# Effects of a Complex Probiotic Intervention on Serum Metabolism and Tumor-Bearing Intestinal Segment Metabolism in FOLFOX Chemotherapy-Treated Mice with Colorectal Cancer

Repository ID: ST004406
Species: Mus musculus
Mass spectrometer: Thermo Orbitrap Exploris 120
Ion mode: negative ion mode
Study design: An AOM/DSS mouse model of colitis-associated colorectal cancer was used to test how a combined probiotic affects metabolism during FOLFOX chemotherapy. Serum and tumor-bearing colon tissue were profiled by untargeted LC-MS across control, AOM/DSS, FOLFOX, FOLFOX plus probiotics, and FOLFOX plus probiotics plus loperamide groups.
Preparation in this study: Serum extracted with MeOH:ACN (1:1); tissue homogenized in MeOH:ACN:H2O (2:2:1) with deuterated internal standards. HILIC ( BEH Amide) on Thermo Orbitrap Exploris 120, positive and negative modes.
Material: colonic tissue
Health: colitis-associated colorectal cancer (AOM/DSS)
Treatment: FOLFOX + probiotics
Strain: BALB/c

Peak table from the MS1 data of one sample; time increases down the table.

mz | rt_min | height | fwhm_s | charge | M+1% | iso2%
558.459 | 0.30 | 1.2e6 | 4 | - | - | -
241.143 | 0.30 | 9.3e5 | 3 | - | - | -
715.511 | 0.30 | 7.8e5 | 3 | - | - | -
1062.805 | 0.31 | 1.4e6 | 3 | - | - | -
1038.805 | 0.31 | 1.3e6 | 3 | - | - | -
268.235 | 0.31 | 1.1e6 | 5 | - | - | -
714.506 | 0.31 | 1.0e6 | 3 | - | - | -
158.201 | 0.32 | 1.7e6 | 2 | - | - | -
843.551 | 0.32 | 1.3e6 | 3 | - | - | -
1060.790 | 0.32 | 9.3e5 | 4 | 1 | 75 | -
1088.821 | 0.32 | 8.6e5 | 3 | - | - | -
1065.824 | 0.32 | 8.0e5 | 2 | 1 | 71 | -
483.272 | 0.33 | 1.7e6 | 4 | 1 | 28 | -
337.235 | 0.33 | 1.5e6 | 7 | 1 | 23 | -
385.234 | 0.33 | 1.4e6 | 3 | - | - | -
379.224 | 0.33 | 1.4e6 | 4 | - | - | -
1040.819 | 0.33 | 9.1e5 | 5 | 1 | 66 | -
377.209 | 0.33 | 8.3e5 | 7 | - | - | -
401.208 | 0.33 | 7.9e5 | 3 | - | - | -
1084.790 | 0.33 | 7.6e5 | 3 | - | - | -
365.266 | 0.33 | 7.6e5 | 3 | - | - | -
409.234 | 0.33 | 7.2e5 | 5 | - | - | -
507.256 | 0.33 | 5.4e5 | 4 | - | - | -
203.045 | 0.33 | 4.5e5 | 7 | - | - | -
112.051 | 0.33 | 3.9e5 | 43 | - | - | -
142.025 | 0.33 | 3.4e5 | 3 | - | - | -
269.044 | 0.34 | 1.6e6 | 5 | - | - | -
388.209 | 0.34 | 8.7e5 | 5 | - | - | -
154.036 | 0.34 | 7.7e5 | 5 | - | - | -
343.264 | 0.34 | 7.5e5 | 5 | - | - | -
578.345 | 0.34 | 7.3e5 | 3 | - | - | -
366.224 | 0.34 | 6.7e5 | 4 | - | - | -
483.255 | 0.34 | 6.6e5 | 4 | - | - | -
196.976 | 0.34 | 6.4e5 | 3 | - | - | -
599.441 | 0.34 | 6.2e5 | 5 | - | - | -
427.250 | 0.34 | 5.1e5 | 3 | - | - | -
401.233 | 0.34 | 5.0e5 | 4 | - | - | -
425.208 | 0.34 | 4.4e5 | 4 | - | - | -
460.301 | 0.34 | 2.7e5 | 3 | - | - | -
844.515 | 0.34 | 2.7e5 | 3 | - | - | -
